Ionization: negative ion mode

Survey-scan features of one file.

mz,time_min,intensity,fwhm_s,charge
195.812,11.98,5.5e1,10,-
125.873,11.98,3.0e1,24,-
164.840,11.98,1.9e1,7,-
178.976,11.98,8.1e0,8,-
295.732,11.98,6.1e0,4,-
134.987,12.00,1.1e1,3,-
151.875,12.00,1.1e1,8,-
135.899,12.00,7.1e0,4,-
150.897,12.01,3.0e0,4,-
208.820,12.02,1.0e1,7,-
182.862,12.02,7.1e0,4,-
311.175,12.03,1.2e1,5,-
103.923,12.03,7.3e0,5,-
187.971,12.03,4.1e0,5,-
173.833,12.04,7.1e0,5,-
117.928,12.05,2.4e1,15,-
102.945,12.05,1.5e1,6,-
141.872,12.05,1.2e1,4,-
173.868,12.05,7.8e0,3,-
195.809,12.06,5.7e1,8,-
486.290,12.06,6.1e0,3,-
143.865,12.07,1.1e1,4,-
100.931,12.08,2.5e1,31,-
174.827,12.09,2.9e1,5,-
164.836,12.09,1.7e1,5,-
141.869,12.09,9.1e0,5,-
159.865,12.09,9.1e0,3,-
820.437,12.09,4.1e0,5,-
183.015,12.10,1.0e1,4,-
314.739,12.10,9.2e0,4,-
174.830,12.11,4.2e1,31,-
162.838,12.12,5.6e1,22,-
265.146,12.12,1.0e1,7,-
241.799,12.12,7.1e0,4,-
122.895,12.12,6.1e0,4,-
184.860,12.13,5.1e0,5,-
137.006,12.13,2.8e1,4,-
180.866,12.13,1.3e1,5,-
151.885,12.14,8.7e0,4,-
122.889,12.15,5.2e0,5,-
136.873,12.16,2.6e1,5,-
183.011,12.16,1.0e1,3,-
137.012,12.17,3.0e1,5,-
118.900,12.17,7.1e0,10,-
485.284,12.18,3.3e1,14,-
125.876,12.18,3.2e1,7,-
114.937,12.18,1.4e1,7,-
102.946,12.19,1.7e1,5,-
161.870,12.19,1.2e1,4,-
164.836,12.19,1.7e1,4,-
127.869,12.19,1.7e1,6,-
134.988,12.19,1.1e1,5,-
118.926,12.20,9.1e0,7,-
103.918,12.21,8.1e0,9,-
153.872,12.21,7.1e0,6,-
171.835,12.24,8.1e0,4,-
118.991,12.24,7.1e0,7,-
135.899,12.25,5.1e0,3,-
176.832,12.26,1.2e1,3,-
155.872,12.27,3.0e0,3,-
162.838,12.28,3.9e1,4,-
114.940,12.28,1.3e1,6,-
173.823,12.28,5.1e0,5,-
120.905,12.29,6.1e0,5,-
162.985,12.30,1.1e1,5,-
125.876,12.32,2.9e1,5,-
157.865,12.33,5.1e0,6,-
713.174,12.33,5.1e0,4,-
164.836,12.35,1.6e1,10,-
138.869,12.36,2.0e1,5,-
118.930,12.36,1.0e1,5,-
637.147,12.37,5.1e0,6,-
134.893,12.38,3.6e1,9,-
161.863,12.38,1.4e1,5,-
249.149,12.38,1.0e1,2,-
206.968,12.38,9.1e0,5,-
112.985,12.38,6.1e0,3,-
178.984,12.39,7.1e0,4,-
308.690,12.40,6.1e0,6,-
118.988,12.40,5.1e0,10,-
485.275,12.41,5.4e1,12,-
137.011,12.41,2.3e1,4,-
141.866,12.41,9.1e0,5,-
120.897,12.42,5.1e0,5,-
174.828,12.43,3.8e1,7,-
137.008,12.45,3.1e1,11,-
311.174,12.45,2.3e1,4,-
114.932,12.45,8.4e0,7,-
113.929,12.45,6.1e0,7,-
199.801,12.46,3.7e1,3,-
125.873,12.46,2.9e1,24,-
178.978,12.46,6.1e0,4,-
179.839,12.46,4.8e0,7,-
195.810,12.46,5.4e1,7,-
162.837,12.46,4.6e1,7,-
178.859,12.46,1.1e1,4,-
163.868,12.46,6.8e0,4,-
405.268,12.47,2.0e1,6,-
210.827,12.47,5.1e0,5,-
136.880,12.50,4.1e1,5,-
311.163,12.50,2.3e1,4,-
112.982,12.50,6.1e0,4,-
136.874,12.51,3.5e1,16,-
125.870,12.51,1.4e1,6,-
182.859,12.51,8.1e0,4,-
134.881,12.54,3.7e1,3,-
164.836,12.54,1.5e1,4,-
316.736,12.54,1.2e1,4,-
128.930,12.54,3.7e0,5,-
153.877,12.55,9.5e0,6,-
207.832,12.55,8.1e0,4,-
100.931,12.56,3.1e1,15,-
159.868,12.56,1.1e1,3,-
465.302,12.56,7.7e0,5,-
312.732,12.56,5.1e0,3,-
486.288,12.57,1.6e1,4,-
184.859,12.57,9.1e0,5,-
249.147,12.57,7.1e0,4,-
118.900,12.57,7.6e0,10,-
101.932,12.57,6.1e0,5,-
318.733,12.59,1.0e1,4,-
143.864,12.59,5.1e0,4,-
129.869,12.59,5.1e0,6,-
178.862,12.60,1.0e1,3,-
179.840,12.60,6.1e0,2,-
159.872,12.61,1.4e1,10,-
465.315,12.61,7.1e0,4,-
138.866,12.62,1.8e1,7,-
320.758,12.62,6.1e0,4,-
157.863,12.62,6.1e0,3,-
214.815,12.62,6.1e0,2,-
162.839,12.63,4.2e1,8,-
117.928,12.65,2.6e1,14,-
112.982,12.65,9.1e0,5,-
518.963,12.66,7.1e0,4,-
113.931,12.67,5.1e0,5,-
207.851,12.67,3.0e0,4,-
162.837,12.68,4.4e1,7,-
125.873,12.68,2.1e1,14,-
178.861,12.68,9.7e0,4,-
129.864,12.68,7.1e0,3,-
144.912,12.68,6.1e0,4,-
279.164,12.69,9.3e0,3,-
405.269,12.71,2.7e1,4,-
171.840,12.71,5.3e0,10,-
311.171,12.72,3.6e1,6,-
328.756,12.72,1.0e1,8,-
164.835,12.73,2.2e1,6,-
134.897,12.73,2.8e1,3,-
127.871,12.73,1.7e1,9,-
102.945,12.73,1.5e1,15,-
162.841,12.74,4.5e1,5,-
199.805,12.74,3.1e1,13,-
100.928,12.74,2.8e1,5,-
161.867,12.74,1.0e1,5,-
112.988,12.74,8.4e0,3,-
114.938,12.75,1.2e1,4,-
183.015,12.75,1.0e1,7,-
143.855,12.75,3.7e0,5,-
713.166,12.76,5.1e0,5,-
126.883,12.77,4.1e0,6,-
195.813,12.78,5.2e1,14,-
174.826,12.78,3.8e1,4,-
163.874,12.78,7.1e0,4,-
101.931,12.78,4.1e0,4,-
208.830,12.79,1.1e1,5,-
153.870,12.80,8.1e0,6,-
197.808,12.81,5.7e1,9,-
100.932,12.83,3.0e1,2,-
135.893,12.83,8.1e0,4,-
184.853,12.83,6.4e0,6,-
114.940,12.84,9.0e0,4,-
190.837,12.84,6.1e0,4,-
118.935,12.85,7.1e0,5,-
210.822,12.85,5.1e0,6,-
160.844,12.86,5.2e1,7,-
178.980,12.86,6.8e0,3,-
112.981,12.86,6.1e0,3,-
311.169,12.87,3.5e1,7,-
127.877,12.88,1.6e1,4,-
318.715,12.88,1.2e1,3,-
188.903,12.89,6.1e0,3,-
146.939,12.90,8.1e0,7,-
250.146,12.91,1.5e1,5,-
127.873,12.91,1.3e1,4,-
195.815,12.92,4.4e1,4,-
134.987,12.92,7.1e0,12,-
103.920,12.92,5.3e0,5,-
182.861,12.93,1.3e1,5,-
102.950,12.93,9.1e0,4,-
114.931,12.93,8.4e0,5,-
163.863,12.94,1.6e1,5,-
206.973,12.94,7.1e0,10,-
113.929,12.94,6.1e0,6,-
197.809,12.95,5.2e1,12,-
137.008,12.95,3.4e1,29,-
102.912,12.96,8.1e0,7,-
195.811,12.97,3.7e1,17,-
164.837,12.97,1.7e1,9,-
161.864,12.97,1.2e1,8,-
264.172,12.97,9.2e0,4,-
114.948,12.97,6.4e0,4,-
136.876,12.98,4.3e1,7,-
405.272,12.98,1.8e1,4,-
309.172,12.98,1.5e1,8,-
159.868,12.98,9.8e0,5,-
118.897,12.99,8.0e0,5,-
127.913,12.99,5.1e0,5,-
162.983,13.00,1.1e1,6,-
229.010,13.00,3.0e0,4,-
162.839,13.01,4.2e1,6,-
901.700,13.01,6.1e0,5,-
110.939,13.01,4.1e0,5,-
311.166,13.01,2.9e1,5,-
363.064,13.01,6.0e0,3,-
171.836,13.02,7.1e0,4,-
129.865,13.03,8.1e0,5,-
120.906,13.03,5.1e0,4,-
100.931,13.04,3.2e1,17,-
486.281,13.04,3.2e1,4,-
199.803,13.04,2.7e1,5,-
127.867,13.04,1.0e1,7,-
117.929,13.05,2.6e1,4,-
180.862,13.06,1.9e1,6,-
160.842,13.06,4.1e1,3,-
316.722,13.06,1.5e1,5,-
159.874,13.07,1.4e1,4,-
178.863,13.07,1.3e1,5,-
304.697,13.07,6.4e0,3,-
138.870,13.08,4.1e1,13,-
173.830,13.08,7.1e0,5,-
501.139,13.08,3.0e0,4,-
128.881,13.09,8.1e0,6,-
141.864,13.09,6.1e0,6,-
162.977,13.09,6.1e0,8,-
127.873,13.10,1.3e1,3,-
405.265,13.11,2.7e1,13,-
161.869,13.11,1.2e1,8,-
163.862,13.12,1.3e1,2,-
199.859,13.12,8.1e0,5,-
177.849,13.12,6.1e0,3,-
169.891,13.12,5.7e0,3,-
162.838,13.13,3.5e1,9,-
137.010,13.13,3.3e1,3,-
296.779,13.13,3.5e0,5,-
138.874,13.14,2.4e1,3,-
153.865,13.16,5.8e0,8,-
125.930,13.17,8.1e0,7,-
486.296,13.18,3.2e1,7,-
270.856,13.19,5.1e0,4,-
118.928,13.21,1.4e1,5,-
112.986,13.21,1.2e1,6,-
173.832,13.21,1.1e1,3,-
171.835,13.21,9.1e0,4,-
114.940,13.22,1.5e1,4,-
208.826,13.23,1.5e1,4,-
312.173,13.23,7.1e0,3,-
306.694,13.23,8.1e0,4,-
100.930,13.24,3.1e1,6,-
176.825,13.24,1.3e1,5,-
465.334,13.25,1.1e1,3,-
518.958,13.25,1.0e1,5,-
487.290,13.25,7.9e0,3,-
902.720,13.25,5.1e0,5,-
264.166,13.26,2.0e1,3,-
326.759,13.26,1.1e1,5,-
120.903,13.26,5.1e0,6,-
128.938,13.26,4.1e0,4,-
311.170,13.27,2.8e1,12,-
161.868,13.27,1.4e1,6,-
183.015,13.27,9.6e0,3,-
160.843,13.28,4.3e1,9,-
136.872,13.28,3.7e1,5,-
195.813,13.28,2.8e1,6,-
407.283,13.28,5.1e0,4,-
102.908,13.28,4.4e0,7,-
250.154,13.29,5.1e0,4,-
486.288,13.30,2.1e1,6,-
316.733,13.30,1.5e1,8,-
713.177,13.31,9.1e0,4,-
117.928,13.32,2.5e1,11,-
405.273,13.32,2.4e1,6,-
192.822,13.32,4.1e0,4,-
318.729,13.33,1.2e1,4,-
100.933,13.34,3.4e1,11,-
140.868,13.34,1.4e1,13,-
110.940,13.34,4.1e0,4,-
127.872,13.34,1.0e1,6,-
153.867,13.34,5.1e0,4,-
100.929,13.35,3.4e1,6,-
112.986,13.35,8.1e0,8,-
182.853,13.36,1.7e1,5,-
114.934,13.36,1.0e1,4,-
160.840,13.37,2.6e1,4,-
102.944,13.38,1.3e1,4,-
304.706,13.38,5.1e0,5,-
118.927,13.39,1.5e1,4,-
476.692,13.39,3.0e0,3,-
176.828,13.39,2.1e1,7,-
681.581,13.39,4.1e0,4,-
134.899,13.41,1.9e1,5,-
162.842,13.42,3.2e1,8,-
713.166,13.42,1.2e1,5,-
249.155,13.42,5.1e0,2,-
199.852,13.43,1.1e1,8,-
128.928,13.43,6.1e0,4,-
157.928,13.43,4.1e0,3,-
180.860,13.44,2.0e1,7,-
176.823,13.44,1.5e1,6,-
164.836,13.44,1.2e1,5,-
492.120,13.44,4.1e0,7,-
160.844,13.45,2.8e1,5,-
486.284,13.45,2.4e1,3,-
195.813,13.45,2.9e1,10,-
199.807,13.45,1.7e1,4,-
137.009,13.46,2.8e1,5,-
314.734,13.46,2.0e1,13,-
140.863,13.46,1.1e1,4,-
197.810,13.47,4.1e1,15,-
136.876,13.47,4.1e1,5,-
195.810,13.47,2.2e1,6,-
592.238,13.47,9.0e0,7,-
104.913,13.48,8.1e0,5,-
112.981,13.48,6.1e0,6,-
405.262,13.49,2.9e1,5,-
182.857,13.49,1.3e1,12,-
297.729,13.49,7.1e0,5,-
206.829,13.49,7.1e0,5,-
136.871,13.50,3.6e1,7,-
117.929,13.50,2.6e1,6,-
183.014,13.50,1.1e1,10,-
101.933,13.50,7.2e0,3,-
128.932,13.50,6.1e0,3,-
138.870,13.50,2.9e1,10,-
161.867,13.50,1.1e1,4,-
271.870,13.50,5.1e0,5,-
496.740,13.50,3.0e0,4,-
197.807,13.52,3.4e1,6,-
322.706,13.52,4.1e0,3,-
159.872,13.53,1.3e1,4,-
102.908,13.53,6.3e0,5,-
684.491,13.53,5.1e0,4,-
219.844,13.53,4.1e0,6,-
125.874,13.55,1.4e1,6,-
178.868,13.55,1.4e1,9,-
112.987,13.56,1.0e1,4,-
157.865,13.56,3.0e0,3,-
208.828,13.57,1.5e1,6,-
127.870,13.57,9.3e0,8,-
339.172,13.57,5.1e0,5,-
197.810,13.58,3.3e1,4,-
713.151,13.58,9.1e0,4,-
683.507,13.60,1.0e1,3,-
113.927,13.60,1.0e1,9,-
102.939,13.61,1.0e1,6,-
155.860,13.61,4.1e0,4,-
128.931,13.61,6.1e0,4,-
138.869,13.62,2.5e1,7,-
206.976,13.62,7.1e0,5,-
300.874,13.62,4.1e0,3,-
199.842,13.64,1.9e1,2,-
118.901,13.64,9.8e0,6,-
409.279,13.64,5.1e0,5,-
195.814,13.65,3.0e1,8,-
160.840,13.65,2.4e1,11,-
124.892,13.65,4.1e0,4,-
136.873,13.66,5.0e1,5,-
113.922,13.67,7.3e0,5,-
134.884,13.68,5.2e1,6,-
162.978,13.68,4.1e0,11,-
160.845,13.70,2.6e1,6,-
118.926,13.70,8.1e0,3,-
467.306,13.71,1.3e1,3,-
314.738,13.72,1.6e1,4,-
485.276,13.72,5.3e1,9,-
293.181,13.74,1.5e1,6,-
102.945,13.74,1.1e1,7,-
197.809,13.75,3.4e1,5,-
137.009,13.75,2.6e1,21,-
465.348,13.76,1.1e1,5,-
163.858,13.77,1.1e1,3,-
339.193,13.77,8.1e0,3,-
473.396,13.77,6.2e0,5,-
178.871,13.77,1.3e1,6,-
264.164,13.77,1.0e1,3,-
174.830,13.80,5.3e1,64,-
263.165,13.80,2.9e1,10,-
199.807,13.80,2.3e1,11,-
112.984,13.80,1.1e1,8,-
129.871,13.80,6.1e0,4,-
314.731,13.81,1.4e1,6,-
113.927,13.81,8.1e0,5,-
125.927,13.81,7.1e0,3,-
353.204,13.82,1.2e1,4,-
195.809,13.83,2.5e1,6,-
293.178,13.83,1.7e1,5,-
197.808,13.84,3.2e1,10,-
134.890,13.85,5.3e1,11,-
161.865,13.85,1.5e1,8,-
162.839,13.86,2.4e1,6,-
